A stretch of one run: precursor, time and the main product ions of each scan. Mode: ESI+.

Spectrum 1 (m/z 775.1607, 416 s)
{"Mz": [210.997,285.024,286.022,359.047,467.096,468.098,469.097,470.095,541.118,542.119,543.116,707.172,708.172,709.170,710.169,729.150,730.154,731.156], "intensity": [168,548,123,126,894,355,236,100,675,346,312,1000,652,580,228,133,155,103]}

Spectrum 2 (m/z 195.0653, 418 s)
{"Mz": [83.024,98.025,109.006,110.039,123.012,124.081,134.072,138.038,139.043,195.065], "intensity": [44,39,43,272,215,50,29,1000,28,356]}

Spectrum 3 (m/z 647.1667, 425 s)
{"Mz": [167.030,186.972,214.947,228.962,237.060,238.057,239.060,284.992,285.999,286.995,299.047,300.047,301.045,355.061,356.059,357.057,358.055,647.165], "intensity": [22,25,19,28,97,22,33,19,26,20,34,25,41,37,50,105,24,1000]}

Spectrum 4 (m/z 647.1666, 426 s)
{"Mz": [223.042,224.048,237.061,238.062,239.060,281.038,284.996,285.994,286.989,299.044,300.050,301.046,355.060,356.059,357.057,358.061,361.015,647.165], "intensity": [36,18,59,55,33,22,22,28,31,42,36,29,48,34,97,25,23,1000]}

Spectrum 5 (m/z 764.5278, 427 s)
{"Mz": [102.094,240.947,409.260,467.302,554.372,647.166,685.434,686.443,744.847,745.178,745.512,745.850,746.187,750.991,761.755,762.259,762.520,764.529], "intensity": [29,30,22,25,22,31,42,20,85,123,85,27,20,25,19,30,22,1000]}

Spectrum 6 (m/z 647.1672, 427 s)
{"Mz": [223.041,225.024,237.060,238.060,239.061,285.996,286.993,299.046,300.048,301.047,355.058,356.059,357.057,358.061,361.014,519.259,587.545,647.165], "intensity": [29,29,96,27,70,26,46,37,37,55,63,50,94,25,30,23,27,1000]}

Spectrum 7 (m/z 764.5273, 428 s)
{"Mz": [157.077,254.968,389.245,409.256,438.280,495.817,496.829,519.260,583.395,685.435,737.499,744.846,745.181,745.519,745.846,751.508,761.929,764.527], "intensity": [22,21,18,17,23,14,16,21,16,57,16,62,91,41,31,17,25,1000]}

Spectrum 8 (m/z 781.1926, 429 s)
{"Mz": [223.046,225.023,284.994,299.048,300.046,301.046,355.060,356.060,357.057,359.019,361.014,373.092,647.165,764.189,764.524,778.869,779.202,781.192], "intensity": [14,9,12,21,10,12,36,20,30,10,10,10,12,13,10,11,12,1000]}

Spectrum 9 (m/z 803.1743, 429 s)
{"Mz": [136.971,210.999,285.023,286.023,359.047,360.048,361.044,467.097,468.098,469.096,470.094,541.119,542.119,543.117,544.117,615.139,616.139,617.137], "intensity": [66,38,177,47,574,172,102,768,320,235,73,1000,542,373,120,66,46,36]}

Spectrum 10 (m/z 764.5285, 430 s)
{"Mz": [102.092,117.059,157.075,186.102,200.932,214.947,409.264,438.283,496.325,685.439,686.446,744.848,745.179,745.510,745.839,750.767,761.994,764.527], "intensity": [36,20,23,21,19,32,27,23,24,58,20,43,55,70,24,20,22,1000]}

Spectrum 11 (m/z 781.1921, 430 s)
{"Mz": [223.043,224.047,284.996,285.997,286.994,299.049,300.048,301.048,355.060,356.059,357.057,358.058,359.017,360.019,361.018,371.093,431.081,781.192], "intensity": [17,10,15,9,9,26,14,13,39,29,38,11,16,13,17,9,10,1000]}

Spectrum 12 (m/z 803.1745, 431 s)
{"Mz": [136.971,210.999,285.023,286.024,359.047,360.048,361.045,467.097,468.097,469.095,470.095,541.118,542.119,543.117,544.117,615.138,616.137,617.137], "intensity": [60,45,152,33,525,150,90,719,330,207,53,1000,500,342,115,64,49,34]}

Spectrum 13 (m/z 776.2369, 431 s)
{"Mz": [223.044,225.024,266.983,281.036,284.995,299.048,300.049,341.006,355.060,356.060,357.057,359.018,360.018,361.016,371.092,372.092,429.082,430.083], "intensity": [312,133,96,163,288,459,144,111,1000,318,225,409,119,96,219,103,230,93]}

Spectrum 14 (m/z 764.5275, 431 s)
{"Mz": [102.093,186.974,214.947,299.050,380.238,409.259,438.779,554.371,583.387,621.409,685.435,686.457,744.843,745.175,745.512,745.841,761.743,764.528], "intensity": [30,14,16,15,15,20,16,13,21,15,60,14,49,69,28,25,15,1000]}

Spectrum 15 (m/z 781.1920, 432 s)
{"Mz": [223.044,224.044,281.037,284.994,299.048,300.049,301.045,355.059,356.060,357.058,358.057,359.018,360.018,361.016,372.092,373.089,431.081,781.191], "intensity": [22,10,12,17,31,16,15,49,38,43,11,20,16,18,10,10,11,1000]}

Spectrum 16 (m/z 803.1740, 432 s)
{"Mz": [136.971,210.999,285.023,359.046,360.047,361.045,467.097,468.097,469.096,470.094,541.117,542.119,543.117,544.119,545.115,615.139,616.141,617.135], "intensity": [65,57,158,530,156,99,736,351,216,62,1000,521,377,103,39,73,40,32]}

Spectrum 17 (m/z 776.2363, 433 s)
{"Mz": [167.030,223.044,225.024,266.983,281.035,284.995,299.048,300.048,341.006,355.059,356.060,357.058,359.018,360.019,361.016,371.091,372.091,429.081], "intensity": [89,303,150,86,123,292,510,130,129,1000,366,225,440,127,92,235,96,208]}

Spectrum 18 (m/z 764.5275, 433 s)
{"Mz": [102.096,117.060,157.077,175.111,186.101,299.047,359.016,380.235,447.292,525.344,525.851,621.421,685.432,686.444,744.847,745.183,762.002,764.527], "intensity": [22,14,21,13,19,15,15,18,18,13,15,15,52,19,38,25,14,1000]}

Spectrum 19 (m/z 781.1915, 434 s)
{"Mz": [223.044,225.025,281.037,284.994,285.994,299.048,300.048,301.046,355.059,356.060,357.058,358.057,359.019,360.018,361.017,371.091,431.080,781.191], "intensity": [27,14,11,22,11,35,19,20,53,39,49,15,26,17,19,12,11,1000]}

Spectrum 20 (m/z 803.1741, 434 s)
{"Mz": [136.971,210.999,285.023,286.024,359.047,360.047,361.045,467.097,468.098,469.095,470.095,541.118,542.119,543.117,544.117,545.115,615.138,616.142], "intensity": [68,41,154,39,541,151,91,754,327,209,58,1000,528,371,107,32,69,41]}

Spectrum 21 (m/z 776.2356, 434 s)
{"Mz": [167.030,223.044,225.024,281.036,284.994,299.048,300.048,341.006,355.059,356.060,357.058,359.018,360.019,361.016,371.092,372.091,429.081,430.082], "intensity": [84,300,138,147,283,508,137,120,1000,373,219,396,130,92,238,93,182,81]}

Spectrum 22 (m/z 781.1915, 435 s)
{"Mz": [223.044,224.044,225.023,284.995,286.994,299.048,300.050,301.046,355.059,356.060,357.058,358.058,359.020,360.018,361.016,371.091,372.091,781.191], "intensity": [23,13,17,28,13,41,21,18,57,44,55,15,26,21,22,13,13,1000]}

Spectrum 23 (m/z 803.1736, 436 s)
{"Mz": [136.971,210.998,285.023,286.025,359.047,360.047,361.045,467.097,468.097,469.095,470.095,541.118,542.119,543.117,544.117,545.115,615.140,616.140], "intensity": [71,53,159,34,531,161,86,756,325,216,65,1000,513,352,105,36,74,41]}

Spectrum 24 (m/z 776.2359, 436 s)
{"Mz": [149.017,167.030,223.044,225.024,266.983,281.035,284.995,299.048,300.049,341.007,355.059,356.059,357.058,359.018,360.018,371.091,429.081,430.082], "intensity": [85,84,304,168,81,143,281,500,135,135,1000,363,219,413,129,245,196,99]}

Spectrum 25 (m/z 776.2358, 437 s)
{"Mz": [149.017,167.030,223.044,225.024,281.036,284.995,299.048,300.049,341.007,355.060,356.060,357.057,359.018,360.017,361.017,371.091,429.081,430.083], "intensity": [98,112,337,163,146,347,591,159,124,1000,368,202,474,149,101,201,169,97]}

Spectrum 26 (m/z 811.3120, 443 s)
{"Mz": [639.092,640.104,764.195,764.524,764.862,765.197,765.532,783.538,783.875,784.203,784.541,790.786,796.544,796.798,797.043,797.299,807.544,811.311], "intensity": [97,72,401,552,334,143,83,112,137,81,93,76,71,119,164,103,58,1000]}

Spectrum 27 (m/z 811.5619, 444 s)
{"Mz": [240.951,612.413,639.106,640.108,764.196,764.526,764.862,765.191,765.528,765.863,776.271,783.548,783.876,784.200,796.805,797.053,797.547,811.561], "intensity": [84,70,92,69,466,451,421,165,99,71,71,83,115,144,170,114,75,1000]}

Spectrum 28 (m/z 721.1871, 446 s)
{"Mz": [172.956,214.948,237.061,238.062,239.059,254.967,299.046,300.049,355.060,356.064,357.059,359.021,361.018,431.079,519.259,685.438,686.443,721.188], "intensity": [46,46,88,34,53,48,53,45,61,54,92,47,49,35,39,499,39,1000]}

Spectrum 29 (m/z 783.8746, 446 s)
{"Mz": [299.038,438.281,541.114,639.110,721.185,722.189,723.189,743.769,764.195,764.528,764.862,765.197,765.272,765.523,780.534,781.190,782.195,783.875], "intensity": [76,40,54,39,145,64,40,37,501,607,380,212,53,135,36,577,505,1000]}

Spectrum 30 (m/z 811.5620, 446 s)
{"Mz": [493.323,639.102,641.098,764.191,764.534,764.859,765.205,765.271,765.522,783.541,783.874,784.211,784.542,791.033,796.801,797.055,797.308,811.562], "intensity": [65,248,68,406,417,380,101,68,145,135,82,75,106,64,128,145,77,1000]}

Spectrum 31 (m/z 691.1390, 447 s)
{"Mz": [172.954,186.972,214.949,223.043,225.029,228.967,240.949,254.963,299.050,300.048,301.042,355.056,357.062,361.016,687.442,688.445,689.505,691.140], "intensity": [13,11,11,16,13,13,17,14,11,14,12,10,20,9,59,36,12,1000]}

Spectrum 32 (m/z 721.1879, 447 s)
{"Mz": [225.028,237.061,238.059,239.056,299.052,301.045,355.059,356.059,357.058,359.019,360.016,361.017,519.260,685.439,686.443,700.475,719.497,721.187], "intensity": [30,63,39,33,33,45,80,49,89,59,42,33,32,455,51,27,32,1000]}

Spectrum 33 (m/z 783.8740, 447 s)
{"Mz": [299.041,467.091,541.117,632.164,639.098,721.184,722.188,723.187,743.166,764.193,764.527,764.857,765.194,765.530,780.529,781.187,782.192,783.875], "intensity": [49,50,38,34,69,148,104,45,34,509,640,333,140,110,41,401,348,1000]}

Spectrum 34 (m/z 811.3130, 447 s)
{"Mz": [240.947,639.105,640.099,764.191,764.531,764.861,765.194,765.526,783.543,783.871,784.206,784.543,784.876,797.054,807.540,808.562,809.218,811.313], "intensity": [85,200,139,377,726,387,93,97,173,196,141,81,94,149,78,77,99,1000]}

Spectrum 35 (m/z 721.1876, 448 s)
{"Mz": [223.040,237.061,238.061,239.059,285.996,286.994,299.048,301.046,343.006,355.059,356.061,357.058,359.018,361.015,431.082,685.437,686.444,721.187], "intensity": [27,93,46,46,30,27,40,26,27,64,46,81,44,61,27,278,27,1000]}

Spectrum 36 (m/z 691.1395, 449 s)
{"Mz": [104.958,172.954,176.043,186.974,214.947,217.065,223.042,240.949,299.047,300.051,301.043,355.061,357.059,687.443,688.450,689.439,689.593,691.140], "intensity": [10,15,9,14,24,14,13,19,18,9,11,12,18,72,45,15,13,1000]}

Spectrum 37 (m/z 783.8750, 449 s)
{"Mz": [299.039,467.098,541.122,631.170,632.176,721.186,722.189,723.192,724.184,743.169,764.193,764.527,764.861,765.199,765.528,781.190,782.193,783.877], "intensity": [95,61,91,79,59,504,202,70,64,67,456,577,431,127,87,305,226,1000]}

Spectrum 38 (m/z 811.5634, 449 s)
{"Mz": [254.966,473.983,639.103,640.104,764.193,764.528,764.868,765.198,765.532,765.770,783.538,783.874,784.211,796.797,797.052,797.309,809.233,811.563], "intensity": [73,68,118,85,201,296,285,111,64,70,66,135,66,67,92,132,71,1000]}

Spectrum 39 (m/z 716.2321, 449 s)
{"Mz": [167.030,223.044,225.025,237.061,238.062,281.036,284.995,299.048,300.047,341.007,355.060,356.059,357.059,359.019,360.019,361.019,371.091,429.082], "intensity": [108,218,162,881,202,122,286,504,123,168,1000,219,192,572,233,114,200,234]}

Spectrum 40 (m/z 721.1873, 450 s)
{"Mz": [237.061,238.062,239.060,284.997,286.992,299.047,301.044,355.060,356.060,357.059,359.018,360.019,361.016,431.085,587.549,685.437,719.497,721.187], "intensity": [163,72,56,51,41,48,40,104,96,132,65,43,77,36,41,342,35,1000]}

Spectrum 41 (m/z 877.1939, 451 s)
{"Mz": [210.998,285.024,359.047,360.047,361.044,433.070,434.070,435.067,467.097,468.098,469.095,541.119,542.119,543.118,544.119,615.138,616.140,617.139], "intensity": [49,48,292,80,62,307,100,63,395,156,107,1000,482,338,106,111,52,51]}

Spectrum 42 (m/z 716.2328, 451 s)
{"Mz": [223.044,225.023,237.061,238.061,284.994,299.048,300.047,341.009,355.060,356.061,357.057,359.018,360.019,361.019,371.090,429.082,430.084,431.086], "intensity": [215,150,1000,171,303,405,127,121,836,289,242,464,255,150,96,232,95,87]}

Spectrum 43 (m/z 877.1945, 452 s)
{"Mz": [210.998,285.023,359.047,360.048,361.045,433.070,434.070,435.067,467.098,468.098,469.095,541.119,542.119,543.117,544.118,615.139,616.140,617.138], "intensity": [42,43,289,81,42,259,101,61,376,143,112,1000,479,334,88,109,62,50]}

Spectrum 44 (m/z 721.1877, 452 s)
{"Mz": [225.024,226.024,237.062,238.060,239.058,285.996,299.048,301.047,355.060,356.062,357.057,359.020,360.015,361.015,430.081,685.437,686.443,721.187], "intensity": [80,59,186,78,64,58,119,83,129,80,193,63,55,61,52,719,102,1000]}

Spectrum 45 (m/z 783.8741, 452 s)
{"Mz": [299.038,389.245,438.280,467.095,541.116,721.187,722.189,764.193,764.526,764.861,765.205,765.272,765.528,765.769,780.528,781.191,782.188,783.876], "intensity": [81,39,28,76,72,149,46,416,478,395,145,30,75,35,37,175,79,1000]}

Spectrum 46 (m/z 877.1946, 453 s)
{"Mz": [210.999,285.024,359.047,360.048,361.046,433.069,434.069,435.066,467.097,468.097,469.095,541.119,542.119,543.117,544.117,615.139,616.141,617.138], "intensity": [46,37,290,81,42,285,99,58,371,150,94,1000,468,339,111,109,58,43]}

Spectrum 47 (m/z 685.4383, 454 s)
{"Mz": [104.958,172.956,186.971,214.947,519.260,683.444,685.438], "intensity": [8,6,6,7,13,5,1000]}

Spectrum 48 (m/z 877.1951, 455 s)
{"Mz": [210.999,285.023,359.047,360.048,361.045,433.069,434.070,435.068,467.097,468.098,469.096,541.119,542.119,543.117,544.117,615.140,616.141,617.138], "intensity": [50,41,271,85,47,279,93,59,386,143,104,1000,460,339,100,110,63,48]}

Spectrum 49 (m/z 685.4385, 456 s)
{"Mz": [104.959,519.251,683.444,685.438], "intensity": [12,12,6,1000]}

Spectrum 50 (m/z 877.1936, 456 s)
{"Mz": [136.971,210.998,359.047,360.047,361.044,433.069,434.070,435.067,467.097,468.097,469.096,541.118,542.118,543.116,544.117,615.139,616.140,617.139], "intensity": [44,53,283,76,48,269,91,56,376,154,95,1000,466,343,108,115,59,48]}

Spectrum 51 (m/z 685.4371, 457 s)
{"Mz": [172.955,186.970,228.964,519.256,520.256,647.369,648.374,685.437], "intensity": [9,9,10,11,6,6,5,1000]}

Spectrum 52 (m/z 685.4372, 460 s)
{"Mz": [186.973,214.948,228.962,254.967,519.255,520.265,647.363,648.360,685.437], "intensity": [7,8,6,6,12,7,27,5,1000]}

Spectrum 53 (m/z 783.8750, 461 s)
{"Mz": [158.128,176.043,214.944,254.967,467.304,496.325,496.824,525.352,647.365,764.193,764.526,764.859,765.204,765.258,765.514,781.184,782.183,783.874], "intensity": [22,24,25,37,26,23,22,24,41,122,125,85,50,34,24,101,80,1000]}

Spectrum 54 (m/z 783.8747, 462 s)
{"Mz": [186.973,214.947,240.948,254.962,467.304,525.344,647.367,764.193,764.526,764.859,765.008,765.196,780.281,780.528,781.193,782.176,782.318,783.875], "intensity": [23,28,44,31,25,29,41,85,119,77,23,28,30,25,94,94,23,1000]}

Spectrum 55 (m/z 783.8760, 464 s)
{"Mz": [186.971,228.963,254.964,438.284,554.371,647.363,648.374,764.193,764.526,764.854,765.259,780.029,780.268,780.770,781.188,782.185,782.337,783.874], "intensity": [31,16,20,18,20,84,18,62,70,25,22,19,16,19,64,65,28,1000]}

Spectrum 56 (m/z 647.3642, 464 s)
{"Mz": [104.959,172.953,176.040,176.986,186.972,214.950,228.967,240.952,254.964,608.420,644.610,645.383,645.486,647.365], "intensity": [23,35,15,16,39,23,15,15,12,11,13,9,13,1000]}

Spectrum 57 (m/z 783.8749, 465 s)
{"Mz": [254.966,409.259,438.281,467.301,496.326,647.366,648.373,764.198,764.528,764.859,780.262,780.523,781.189,782.043,782.136,782.195,782.289,783.875], "intensity": [17,17,14,19,26,64,20,55,46,27,18,17,75,14,20,43,14,1000]}

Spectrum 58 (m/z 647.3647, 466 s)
{"Mz": [90.942,104.959,172.956,176.038,176.990,186.971,191.004,214.947,240.948,254.961,608.418,647.365], "intensity": [14,31,33,19,18,38,20,24,17,24,52,1000]}

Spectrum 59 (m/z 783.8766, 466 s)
{"Mz": [64.936,158.129,214.947,240.949,467.305,647.369,764.197,764.529,764.864,780.035,780.283,780.524,781.191,781.520,782.138,782.193,782.328,783.877], "intensity": [14,18,17,18,14,78,38,34,27,22,38,14,68,16,30,76,20,1000]}

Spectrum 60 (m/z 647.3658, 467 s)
{"Mz": [90.940,104.959,172.952,175.009,176.041,186.970,205.027,214.946,240.950,254.968,268.982,519.258,608.421,609.426,645.556,647.366], "intensity": [20,42,23,20,17,31,11,23,16,16,25,15,91,27,13,1000]}

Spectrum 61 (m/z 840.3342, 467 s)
{"Mz": [686.445,783.540,783.879,784.208,784.543,784.879,797.048,811.562,822.565,825.828,826.073,826.322,836.589,836.833,837.082,837.337,837.580,840.334], "intensity": [181,387,655,560,210,89,123,80,112,166,136,121,77,194,196,113,123,1000]}

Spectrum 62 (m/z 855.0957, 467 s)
{"Mz": [783.534,783.877,798.214,802.889,803.227,811.065,811.313,811.563,811.811,812.066,840.088,840.338,840.585,840.839,841.082,851.593,852.823,855.097], "intensity": [83,112,94,129,97,179,278,272,176,82,145,327,284,197,113,86,131,1000]}

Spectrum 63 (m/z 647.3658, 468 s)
{"Mz": [90.941,104.958,132.958,158.940,172.956,176.042,186.973,214.946,228.965,240.949,254.967,608.423,609.420,645.500,647.365], "intensity": [55,42,30,50,80,72,103,73,42,56,36,245,56,54,1000]}

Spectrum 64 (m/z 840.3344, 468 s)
{"Mz": [686.447,783.545,783.873,784.210,784.546,784.886,811.310,822.319,825.586,825.827,826.082,826.317,836.576,836.830,837.072,837.335,837.582,840.332], "intensity": [128,629,811,637,338,177,94,102,129,172,154,109,109,175,136,168,102,1000]}

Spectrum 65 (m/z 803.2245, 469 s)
{"Mz": [117.061,214.948,240.949,254.968,409.257,541.115,782.873,783.541,783.875,784.212,784.546,784.877,790.792,791.336,799.219,800.212,801.209,803.224], "intensity": [46,58,81,53,51,61,70,728,699,502,176,180,56,51,58,80,55,1000]}

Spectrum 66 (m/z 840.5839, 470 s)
{"Mz": [783.540,783.875,784.210,784.544,796.803,797.057,811.563,822.070,822.325,822.560,825.567,825.821,826.071,826.323,836.830,837.081,837.329,840.583], "intensity": [504,653,657,311,144,118,123,117,122,129,178,317,239,223,146,202,172,1000]}

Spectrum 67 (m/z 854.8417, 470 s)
{"Mz": [783.541,783.874,802.887,803.220,811.061,811.316,811.558,811.818,812.062,836.829,840.085,840.333,840.581,840.836,841.082,853.077,853.325,854.843], "intensity": [137,177,109,185,219,440,247,162,135,111,244,393,293,218,125,155,103,1000]}

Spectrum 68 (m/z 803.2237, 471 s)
{"Mz": [254.966,285.022,467.100,765.264,765.774,783.208,783.539,783.876,784.208,784.545,784.877,785.207,790.788,799.207,800.140,800.198,801.205,803.223], "intensity": [70,46,51,49,50,44,797,998,526,296,96,60,42,66,45,70,44,1000]}

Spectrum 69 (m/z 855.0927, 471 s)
{"Mz": [783.536,783.873,784.205,802.888,803.219,803.559,811.064,811.310,811.565,811.814,816.558,840.085,840.328,840.583,840.838,841.078,852.821,855.095], "intensity": [110,227,144,143,177,110,149,488,306,283,134,208,315,356,307,162,108,1000]}

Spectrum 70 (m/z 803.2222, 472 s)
{"Mz": [176.041,214.948,228.962,240.951,285.030,438.277,467.303,541.120,783.543,783.875,784.210,784.545,784.885,785.212,799.226,799.571,800.208,803.224], "intensity": [65,63,43,71,52,85,49,54,723,1000,522,295,82,50,69,43,86,878]}

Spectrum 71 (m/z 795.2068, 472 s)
{"Mz": [237.061,238.064,239.061,281.038,299.048,300.050,301.048,355.059,356.059,357.058,358.054,359.018,360.018,361.016,792.862,793.202,793.538,795.207], "intensity": [142,73,54,39,123,73,44,130,103,122,45,86,61,43,45,80,42,1000]}

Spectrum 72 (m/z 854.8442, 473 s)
{"Mz": [783.545,783.882,784.205,795.209,802.886,803.217,811.057,811.308,811.560,811.814,812.065,840.079,840.326,840.585,840.830,841.085,851.586,854.840], "intensity": [178,147,142,166,168,179,189,259,301,297,139,176,271,465,327,202,141,1000]}

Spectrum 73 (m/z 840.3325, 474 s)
{"Mz": [373.063,686.444,687.445,783.539,783.874,784.208,784.540,784.876,822.567,825.575,825.823,826.067,826.322,826.574,836.823,837.081,837.583,840.331], "intensity": [115,130,126,656,921,747,332,179,128,126,233,212,234,126,268,223,189,1000]}

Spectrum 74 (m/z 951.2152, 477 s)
{"Mz": [210.998,359.047,433.069,434.068,435.069,467.096,468.098,469.095,507.090,508.090,541.118,542.118,543.117,544.117,615.139,616.140,617.138,797.207], "intensity": [40,79,348,130,70,300,131,88,116,42,1000,507,355,103,203,109,91,54]}

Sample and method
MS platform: impact HD
Run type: blank
Data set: Paenibacillus spp with coffee extracts Pilot 1
Accession: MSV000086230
